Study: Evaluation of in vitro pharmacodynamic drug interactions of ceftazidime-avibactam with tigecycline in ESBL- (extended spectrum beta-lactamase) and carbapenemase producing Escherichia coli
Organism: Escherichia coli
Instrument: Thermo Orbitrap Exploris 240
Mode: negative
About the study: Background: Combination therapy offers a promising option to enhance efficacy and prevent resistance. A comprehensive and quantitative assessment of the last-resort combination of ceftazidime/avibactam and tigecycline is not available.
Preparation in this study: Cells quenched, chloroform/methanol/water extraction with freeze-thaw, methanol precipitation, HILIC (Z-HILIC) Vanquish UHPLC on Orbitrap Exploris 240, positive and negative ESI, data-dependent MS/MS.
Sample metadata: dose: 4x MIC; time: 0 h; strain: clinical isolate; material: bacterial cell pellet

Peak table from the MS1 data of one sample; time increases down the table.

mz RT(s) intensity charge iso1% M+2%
313.2387 91 1.1e5 - - -
700.4863 92 1.8e6 - - -
249.1134 92 1.5e6 1 13 -
673.9645 92 8.7e5 - - -
680.4705 92 4.6e5 - - -
707.9958 92 3.9e5 - - -
241.1811 92 2.4e5 - - -
241.1447 92 2.2e5 - - -
660.9568 92 2.0e5 - - -
177.0922 92 1.1e5 - - -
281.1430 92 1.0e5 - - -
88.0041 92 6.5e4 - - -
236.0965 93 6.5e5 - - -
295.1553 93 2.6e5 - - -
279.1603 93 2.3e5 - - -
141.0923 93 1.2e5 - - -
787.5485 93 7.6e4 - - -
113.0245 93 7.5e4 - - -
186.0787 93 9.4e5 - - -
83.0585 93 8.8e5 - - -
213.0896 93 8.5e5 - - -
172.0631 93 8.2e5 - - -
171.0679 93 7.8e5 - - -
157.0522 93 7.5e5 - - -
761.5330 93 5.8e5 1 42 -
759.5178 93 5.5e5 1 45 -
82.8345 93 4.9e5 - - -
771.5178 93 4.7e5 1 64 -
198.0787 93 4.5e5 - - -
185.1185 93 4.5e5 - - -
225.0896 93 4.2e5 - - -
731.4864 93 4.1e5 1 48 -
252.1005 93 3.9e5 - - -
693.9802 93 3.7e5 - - -
211.0740 93 3.3e5 - - -
237.0897 93 3.0e5 - - -
83.1699 93 2.5e5 - - -
240.1005 93 2.2e5 - - -
185.0831 93 2.1e5 - - -
264.1005 93 2.0e5 - - -
266.1161 93 2.0e5 - - -
196.0631 93 2.0e5 - - -
202.0737 93 1.9e5 - - -
85.9491 93 1.9e5 - - -
278.1162 93 1.9e5 - - -
169.0522 93 1.8e5 - - -
355.1954 93 1.7e5 - - -
277.1446 93 1.7e5 - - -
161.0472 93 1.7e5 - - -
251.1053 93 1.6e5 - - -
82.9460 93 1.6e5 - - -
199.0739 93 1.5e5 - - -
182.0475 93 1.3e5 - - -
230.1049 93 1.1e5 - - -
235.0978 93 1.1e5 - - -
271.1189 93 1.1e5 - - -
254.1161 93 1.1e5 - - -
187.0740 93 9.9e4 - - -
224.0944 93 8.5e4 - - -
255.1240 94 1.4e6 1 15 -
79.9438 94 1.4e6 - - -
665.4398 94 1.2e6 1 42 11
845.6576 94 7.0e5 1 57 22
680.9722 94 4.9e5 - - -
743.4868 94 4.3e5 1 42 -
80.0553 94 3.9e5 - - -
663.4241 94 3.3e5 1 51 -
705.4710 94 3.0e5 1 36 -
689.4401 94 2.5e5 - - -
341.1798 94 2.5e5 - - -
79.9431 94 2.4e5 - - -
709.0030 94 2.4e5 2 45 -
117.9288 94 2.2e5 - - -
716.0080 94 2.1e5 - - -
229.1810 94 1.6e5 - - -
349.1331 94 1.5e5 - - -
79.7198 94 1.1e5 - - -
719.2237 94 7.7e4 - - -
116.9287 94 2.0e6 - - -
763.5130 94 9.2e5 1 48 -
200.9996 94 7.2e5 - - -
761.4974 94 7.1e5 1 42 -
789.5282 94 6.9e5 1 51 -
327.1639 94 2.5e5 - - -
215.1654 94 2.1e5 - - -
182.9888 94 1.3e5 - - -
158.8711 94 1.2e5 - - -
188.0580 94 1.1e5 - - -
209.1549 95 2.0e6 - - -
269.1396 95 1.5e6 1 14 -
230.9827 95 1.3e6 - - -
459.2062 95 8.6e5 - - -
735.4818 95 8.2e5 1 36 -
206.9600 95 7.4e5 - - -
101.0245 95 6.1e5 - - -
659.4472 95 4.7e5 - - -
672.4549 95 4.6e5 - - -
321.1378 95 4.6e5 - - -
208.9583 95 3.8e5 - - -
285.1345 95 3.7e5 - - -
273.1346 95 3.6e5 - - -
685.4631 95 3.5e5 - - -
645.4498 95 3.4e5 - - -
740.5233 95 2.9e5 1 55 -
213.1498 95 2.3e5 - - -
211.1341 95 2.1e5 - - -
671.4658 95 2.1e5 - - -
183.1392 95 1.8e5 - - -
738.5068 95 1.6e5 - - -
299.1613 95 1.4e5 - - -
745.5581 95 1.2e5 - - -
200.0930 96 2.0e6 - - -
634.4453 96 2.0e6 1 35 7
116.9346 96 1.8e6 - - -
125.9004 96 1.8e6 - - -
173.1185 96 1.8e6 - - -
130.9314 96 1.8e6 - - -
177.0923 96 1.8e6 - - -
245.8451 96 1.7e6 - - -
163.0403 96 1.5e6 - - -
85.0296 96 1.5e6 - - -
203.8691 96 1.4e6 - - -
269.8896 96 1.2e6 - - -
228.1606 96 1.2e6 - - -
103.9568 96 1.2e6 - - -
336.7760 96 1.1e6 - - -
227.1291 96 1.0e6 - - -
205.8674 96 1.0e6 - - -
169.0985 96 9.6e5 - - -
266.0745 96 9.3e5 - - -
125.8993 96 8.7e5 - - -
691.5134 96 8.5e5 - - -
357.0219 96 7.8e5 2 35 -
259.1089 96 7.8e5 - - -
728.5233 96 7.4e5 1 53 -
156.1032 96 7.3e5 - - -
632.4296 96 7.2e5 1 26 -
658.4417 96 6.6e5 - - -
183.1028 96 6.5e5 - - -
704.4873 96 6.3e5 1 43 -
251.0595 96 6.0e5 - - -
207.0123 96 6.0e5 - - -
169.0872 96 5.7e5 - - -
127.8975 96 5.6e5 - - -
334.7780 96 5.5e5 - - -
730.5393 96 5.5e5 1 50 -
199.1090 96 5.2e5 - - -
157.0872 96 5.0e5 - - -
201.1498 96 5.0e5 - - -
712.4922 96 4.7e5 - - -
732.5183 96 4.7e5 - - -
338.7741 96 4.6e5 - - -
159.1028 96 4.6e5 - - -
676.4922 96 4.4e5 - - -
257.1397 96 4.3e5 - - -
241.0307 96 4.0e5 - - -
730.5032 96 3.7e5 - - -
187.0977 96 3.7e5 - - -
275.1404 96 3.6e5 - - -
211.0978 96 3.5e5 - - -
758.5333 96 3.4e5 - - -
201.1135 96 3.3e5 - - -
163.0767 96 3.0e5 - - -
480.3102 96 3.0e5 - - -
156.9124 96 3.0e5 - - -
205.0872 96 3.0e5 - - -
213.1135 96 3.0e5 - - -
199.0979 96 2.8e5 - - -
229.1447 96 2.8e5 - - -
684.4610 96 2.8e5 - - -
207.8656 96 2.7e5 - - -
239.1292 96 2.5e5 - - -
215.1290 96 2.5e5 - - -
476.2786 96 2.4e5 - - -
461.2943 96 2.4e5 - - -
267.0908 96 2.4e5 - - -
155.0715 96 2.4e5 - - -
239.9703 96 2.3e5 - - -
243.1603 96 2.3e5 - - -
71.0139 96 2.2e5 - - -
675.4767 96 2.2e5 - - -
321.1014 96 2.2e5 - - -
143.0715 96 2.0e5 - - -
127.0766 96 1.8e5 - - -
218.8283 96 1.8e5 - - -
171.9579 96 1.6e5 - - -
68.0255 96 1.2e5 - - -
606.4133 96 1.1e5 - - -
225.1135 96 1.1e5 - - -
225.1498 96 1.1e5 - - -
194.9739 96 1.7e6 - - -
101.0609 96 1.7e6 - - -
247.8431 96 1.6e6 - - -
303.7657 96 1.2e6 - - -
399.6666 96 1.1e6 - - -
271.8878 96 8.7e5 - - -
464.2786 96 8.1e5 - - -
216.8304 96 8.0e5 - - -
305.7636 96 7.8e5 - - -
196.9721 96 7.7e5 - - -
301.7676 96 7.3e5 - - -
325.1197 96 6.6e5 - - -
227.7937 96 5.9e5 - - -
87.0452 96 5.4e5 - - -
180.9569 96 4.8e5 - - -
249.8408 96 4.7e5 - - -
240.8758 96 4.2e5 - - -
520.3046 96 4.1e5 - - -
318.7244 96 4.1e5 - - -
233.0934 96 3.8e5 - - -
356.1041 96 3.4e5 - - -
392.6988 96 2.5e5 - - -
182.9551 96 2.2e5 - - -
134.0474 96 1.9e5 - - -
173.9561 96 7.4e4 - - -
155.0828 97 1.7e5 - - -
241.0838 97 1.4e5 - - -
153.0672 97 8.0e4 - - -
185.0933 98 1.0e5 - - -
136.8918 98 1.1e5 - - -
319.1302 98 1.1e5 - - -
412.3187 98 9.1e4 - - -
194.9739 99 3.7e5 - - -
134.8948 99 3.5e5 - - -
424.2476 99 3.3e5 1 23 -
714.0414 99 2.5e5 1 32 -
129.0195 99 1.0e5 - - -
141.0171 99 8.8e5 - - -
285.1125 99 1.5e5 - - -
137.0246 99 8.5e4 - - -
181.9919 99 6.7e4 - - -
287.1096 99 6.5e4 - - -
247.0589 99 6.2e4 - - -
93.0347 100 1.2e5 - - -
196.0713 100 1.1e5 - - -
167.8369 101 1.0e6 - - -
163.0403 101 8.4e5 - - -
171.8320 101 4.2e5 - - -
186.1137 101 2.9e5 - - -
91.0554 101 1.6e5 - - -
173.8293 101 1.3e5 - - -
328.1688 102 9.0e4 - - -
149.0610 102 6.8e4 - - -
112.0171 103 3.7e5 - - -
245.0293 103 3.6e5 - - -
109.0409 103 3.6e5 - - -
107.0364 103 3.3e5 - - -
145.0522 103 2.5e5 - - -
124.0517 103 2.1e5 - - -
133.0519 103 1.7e5 - - -
132.0569 103 1.7e5 - - -
120.0569 103 1.5e5 - - -
131.0365 103 1.5e5 - - -
121.0521 103 1.2e5 - - -
130.0412 103 1.2e5 - - -
193.0232 103 1.2e5 - - -
157.0522 103 1.2e5 - - -
118.0412 103 1.1e5 - - -
159.0680 103 1.1e5 - - -
110.0361 103 1.1e5 - - -
148.0518 103 1.0e5 - - -
65.9986 103 1.0e5 - - -
138.0674 103 9.9e4 - - -
122.0361 103 9.3e4 - - -
147.0678 103 8.0e4 - - -
219.0777 103 7.6e4 - - -
96.0568 103 6.3e4 - - -
150.0675 103 6.2e4 - - -
169.8338 103 1.1e6 - - -
167.8369 103 1.0e6 - - -
261.0032 103 1.9e5 - - -
208.9186 103 1.4e5 - - -
136.0517 103 7.7e4 - - -
309.1747 103 6.2e4 - - -
65.0146 104 8.7e5 - - -
66.0098 104 1.3e5 - - -
163.9084 104 8.1e4 - - -
210.9166 104 6.8e4 - - -
160.9357 105 9.6e4 - - -
138.8603 105 7.6e4 - - -
145.0871 105 7.1e4 - - -
641.0905 105 6.6e4 - - -
136.8634 106 3.3e5 - - -
285.1457 106 1.6e5 - - -
180.0338 106 2.2e5 - - -
155.8743 107 3.9e5 - - -
211.0977 108 6.9e4 - - -
157.8725 108 1.4e5 - - -
181.0178 109 1.0e5 - - -
134.8663 109 3.3e5 - - -
132.8680 110 1.6e6 - - -
254.2208 110 2.6e5 - - -
233.1046 110 1.8e5 - - -
166.0512 111 1.4e5 - - -
334.1624 111 7.8e4 - - -
271.1665 111 1.9e5 1 17 -
171.0123 112 5.3e5 1 6 5
136.8633 112 3.6e5 - - -
134.8651 113 6.7e5 - - -
267.0921 113 1.2e5 1 17 -
277.1559 113 1.2e5 1 17 -
203.9396 113 6.9e4 - - -
106.0412 113 9.0e5 - - -
203.0352 113 6.6e5 1 10 -
263.0441 113 9.8e4 - - -
214.1450 114 9.8e4 - - -
100.9337 114 9.7e4 - - -
202.0270 114 9.1e4 - - -
130.9443 114 6.7e4 - - -
141.0171 114 1.3e6 - - -
136.8633 115 3.4e5 - - -
106.0412 116 8.4e5 - - -
342.2403 116 8.1e5 1 18 -
378.2172 117 5.8e5 1 18 28
405.2361 117 3.4e5 1 18 -
253.2175 118 1.6e6 - - -
208.9348 118 1.9e5 - - -
286.9121 118 7.2e4 - - -
232.9249 119 1.1e5 - - -
228.2051 119 8.1e4 - - -
210.9318 119 7.4e4 - - -
182.9217 119 8.4e4 - - -
136.8634 120 3.3e5 - - -
180.9238 120 2.2e5 - - -
61.0205 120 6.4e4 - - -
65.0146 121 4.4e5 - - -
109.0409 121 2.2e5 - - -
107.0364 121 1.4e5 - - -
145.0522 121 1.3e5 - - -
124.0518 121 1.2e5 - - -
132.0569 121 1.0e5 - - -
120.0569 121 8.9e4 - - -
130.0412 121 8.7e4 - - -
185.1185 121 6.9e4 - - -
163.0628 121 6.8e4 - - -
133.0521 121 6.4e4 - - -
118.0412 121 6.3e4 - - -
157.0522 121 6.3e4 - - -
167.8369 123 8.7e5 - - -
156.9910 123 3.4e5 - - -
320.0738 124 6.2e4 - - -
277.1559 125 8.9e4 1 16 -
293.0548 125 7.0e4 - - -
167.8369 125 7.4e5 - - -
329.1529 128 1.8e5 - - -
106.0412 128 1.3e6 - - -
146.9661 128 5.4e5 - - -
65.0146 128 4.5e5 - - -
136.8633 128 2.4e5 - - -
60.0185 128 1.0e5 - - -
124.9915 130 7.9e5 - - -
156.9910 130 3.3e5 - - -
390.1808 130 2.8e5 1 19 32
417.1997 130 2.7e5 1 22 -
354.2040 130 2.6e5 1 21 -
107.0364 130 1.1e5 - - -
107.0445 130 9.7e4 - - -
130.0412 130 9.1e4 - - -
194.8559 130 8.9e4 - - -
132.0569 130 8.2e4 - - -
120.0569 130 7.2e4 - - -
203.9396 130 6.6e4 - - -
133.0521 130 6.4e4 - - -
171.0679 131 7.8e4 - - -
136.8633 131 2.7e5 - - -
172.8302 131 8.5e4 - - -
146.9661 132 5.8e5 - - -
165.0228 132 1.0e5 - - -
136.8633 133 2.6e5 - - -
263.1402 133 8.7e4 - - -
126.9531 134 5.5e5 - - -
106.0412 134 5.3e5 - - -
155.0019 134 5.2e5 - - -
65.0146 135 3.0e5 - - -
61.0182 135 2.1e6 - - -
115.0402 135 4.6e5 1 6 -
167.8369 136 6.6e5 - - -
136.8633 136 2.5e5 - - -
134.0474 138 1.0e6 1 5 2
231.9458 139 1.4e5 - - -
170.0241 139 6.2e4 - - -
61.0182 140 2.1e6 - - -
197.0431 140 1.8e5 - - -
136.8633 140 2.3e5 - - -
131.0715 140 2.1e5 - - -
233.9436 140 9.8e4 - - -
61.0182 141 2.1e6 - - -
141.0171 141 1.3e6 - - -
233.1046 141 7.2e4 - - -
182.9218 141 6.8e4 - - -
243.1716 142 4.2e5 1 14 -
136.8633 143 2.6e5 - - -
372.1605 143 1.2e5 - - -
408.1372 143 7.5e4 1 25 41
106.0412 145 8.8e5 - - -
435.1561 145 7.7e4 1 16 -
141.0171 145 1.2e6 - - -
329.0855 145 2.8e5 1 13 -
266.0896 145 1.6e5 - - -
61.0183 146 2.1e6 - - -
